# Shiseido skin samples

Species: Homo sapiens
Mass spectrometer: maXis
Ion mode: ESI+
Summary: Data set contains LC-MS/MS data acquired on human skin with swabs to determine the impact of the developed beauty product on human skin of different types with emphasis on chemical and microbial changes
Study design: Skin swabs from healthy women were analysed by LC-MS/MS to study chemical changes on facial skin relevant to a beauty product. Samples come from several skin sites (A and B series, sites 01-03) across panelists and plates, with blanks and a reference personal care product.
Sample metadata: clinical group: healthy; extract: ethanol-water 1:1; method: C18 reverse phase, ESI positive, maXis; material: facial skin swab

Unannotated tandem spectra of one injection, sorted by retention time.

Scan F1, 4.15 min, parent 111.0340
92.9388, 63; 96.0065, 68; 96.0931, 59; 97.0279, 100

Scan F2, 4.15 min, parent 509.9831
171.1128, 25; 227.9396, 27; 229.9122, 35; 235.8990, 34; 256.8692, 29; 276.1535, 28; 295.1969, 24; 298.1102, 26; 321.9281, 31; 342.9146, 27; 350.9401, 37; 352.9495, 40; 391.9348, 26; 416.3978, 30; 428.1507, 33; 436.7830, 33; 463.1659, 26; 489.2783, 24; 504.0097, 35; 507.2858, 42; 507.5030, 100; 507.9890, 33

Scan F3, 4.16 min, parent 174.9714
84.9559, 12; 133.9260, 16; 144.9840, 21; 157.9631, 16; 174.9692, 100

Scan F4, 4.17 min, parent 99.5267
80.9928, 16; 88.0217, 100; 97.0256, 31; 97.0984, 12

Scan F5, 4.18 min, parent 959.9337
95.0467, 63; 169.0870, 61; 205.0882, 54; 249.1433, 64; 283.0797, 54; 343.1904, 57; 351.2075, 62; 402.1121, 87; 429.2466, 82; 443.0916, 59; 453.2657, 57; 562.3946, 63; 675.6854, 81; 732.6824, 54; 814.0013, 65; 838.3151, 56; 863.3196, 54; 867.3112, 59; 874.6490, 54; 922.0096, 58; 946.3272, 81; 957.9820, 100

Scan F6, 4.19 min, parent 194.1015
99.0790, 21; 135.0461, 18; 158.9726, 26; 174.9699, 43; 175.0200, 5; 176.9802, 100; 177.0467, 3; 177.0922, 5

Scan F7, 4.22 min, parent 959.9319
206.0932, 66; 209.0945, 83; 273.1235, 95; 293.1166, 74; 331.1094, 66; 331.1543, 72; 352.9090, 63; 441.1078, 73; 441.9456, 65; 505.2957, 74; 526.9763, 93; 575.1911, 75; 612.2059, 68; 623.3358, 67; 658.9015, 82; 755.2322, 74; 774.4144, 73; 778.8314, 88; 873.8417, 65; 883.3841, 72; 922.8596, 66; 957.3455, 100

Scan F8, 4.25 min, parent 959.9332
167.0663, 67; 178.0968, 50; 191.0723, 53; 235.1056, 54; 334.8914, 39; 349.0690, 50; 413.0448, 70; 529.1961, 40; 545.1689, 40; 546.6701, 62; 591.1895, 52; 591.3149, 43; 649.1826, 39; 736.7729, 47; 824.5150, 40; 835.7757, 48; 851.4241, 63; 857.1365, 39; 870.2712, 56; 893.7068, 39; 905.6553, 81; 957.3248, 100

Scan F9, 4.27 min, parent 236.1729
85.1039, 38; 109.0986, 32; 164.0770, 44; 170.1249, 100; 177.0886, 19; 180.1002, 24; 183.1720, 21; 184.1752, 24

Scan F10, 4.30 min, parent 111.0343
83.0552, 16; 88.0227, 30; 90.5245, 100; 98.5097, 70; 99.5322, 52; 107.5171, 27; 108.5133, 24

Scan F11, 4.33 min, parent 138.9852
84.9609, 41; 85.0102, 27; 102.9675, 100; 112.0460, 15; 120.9789, 58

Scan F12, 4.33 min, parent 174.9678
130.0411, 51; 132.0362, 100; 137.9708, 77; 148.0472, 53; 156.9588, 38; 163.9602, 94

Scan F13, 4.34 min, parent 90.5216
79.0163, 29; 88.0197, 100; 90.5253, 60

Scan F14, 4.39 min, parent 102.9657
84.9578, 100; 88.0213, 39; 97.0297, 35

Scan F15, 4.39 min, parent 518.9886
200.1024, 14; 211.9387, 16; 248.9176, 17; 267.8889, 17; 296.8211, 15; 304.0092, 14; 342.9244, 15; 383.0513, 18; 383.2167, 17; 411.9085, 17; 428.2565, 17; 460.4798, 18; 461.2971, 15; 462.8158, 18; 484.8038, 15; 499.4941, 23; 499.7802, 18; 500.2881, 17; 507.4963, 100; 509.7766, 20; 517.2036, 15; 517.2766, 18

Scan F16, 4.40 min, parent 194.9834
83.0237, 31; 135.0468, 51; 139.0410, 19; 158.9694, 27; 164.0642, 29; 171.0248, 4; 172.9812, 37; 175.9881, 23; 176.9790, 100; 177.9764, 25

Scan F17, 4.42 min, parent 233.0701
187.0551, 37; 213.0561, 100

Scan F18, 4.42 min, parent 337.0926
99.0066, 82; 105.8721, 19; 110.0547, 78; 177.0568, 70; 235.0921, 58; 271.9218, 27; 299.0432, 64; 303.8708, 100; 320.9893, 16; 321.2030, 39; 335.1408, 70; 335.1720, 83; 335.2302, 66

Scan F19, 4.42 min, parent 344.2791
225.0209, 13; 226.2155, 100; 227.2179, 54; 264.9973, 46; 266.1407, 86; 278.9185, 56; 293.1906, 74; 299.0525, 31; 326.2785, 66; 334.9000, 96

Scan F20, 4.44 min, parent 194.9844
93.0734, 17; 138.9622, 15; 176.9809, 100

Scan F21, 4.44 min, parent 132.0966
86.0973, 25; 90.9477, 21; 110.8585, 5; 113.9614, 19; 132.0982, 100

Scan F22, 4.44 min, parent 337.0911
110.0693, 100; 123.1161, 53; 149.0586, 69; 156.0757, 97; 189.1663, 36; 221.9209, 55; 235.1115, 51; 292.2438, 59; 302.8920, 35; 317.0199, 52; 329.8876, 47; 330.9131, 41; 335.2216, 33; 335.2557, 53

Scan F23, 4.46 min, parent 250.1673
134.0770, 14; 165.9423, 50; 168.0720, 40; 175.0729, 40; 195.0172, 65; 212.9234, 50; 214.9223, 78; 220.8427, 14; 220.9089, 95; 222.9436, 38; 228.9716, 61; 230.9388, 100; 239.9305, 66

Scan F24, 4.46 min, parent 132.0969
86.0924, 85; 113.9623, 100; 124.9728, 50

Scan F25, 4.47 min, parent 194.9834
101.0575, 37; 131.0007, 41; 158.9712, 53; 162.0599, 43; 176.9772, 100

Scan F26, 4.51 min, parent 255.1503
85.0984, 35; 93.0689, 40; 141.0897, 24; 149.1280, 24; 163.1451, 26; 195.1361, 100; 195.8486, 9; 236.9499, 36; 243.8670, 6; 247.0623, 32

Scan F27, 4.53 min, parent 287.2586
226.2160, 100; 227.2199, 11; 270.2422, 9; 271.2406, 2

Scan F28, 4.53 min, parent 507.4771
156.1004, 71; 173.1158, 72; 185.0304, 100; 229.9269, 52; 246.9163, 73; 248.1709, 55; 322.8849, 55; 331.2169, 76; 342.1356, 55; 386.2257, 52; 400.8686, 55; 430.6541, 58; 442.5112, 90; 453.9723, 73; 475.9184, 54; 480.4749, 68; 480.9326, 69; 488.7965, 58; 488.9882, 62; 491.5908, 71; 498.5024, 64; 505.2238, 69

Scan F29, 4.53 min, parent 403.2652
118.0900, 16; 210.1237, 11; 218.8837, 17; 226.2157, 100; 270.2396, 40; 270.2923, 13; 271.2470, 14; 274.2344, 11; 283.0868, 10; 300.1865, 13; 301.0366, 13; 316.1135, 21; 348.9546, 14; 356.0612, 22; 357.2436, 12; 365.9225, 16; 383.2235, 17; 383.8658, 11; 385.0265, 15; 390.0331, 11; 395.1521, 16; 401.2227, 10

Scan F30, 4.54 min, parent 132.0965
86.0932, 30; 113.9618, 100; 132.0953, 5
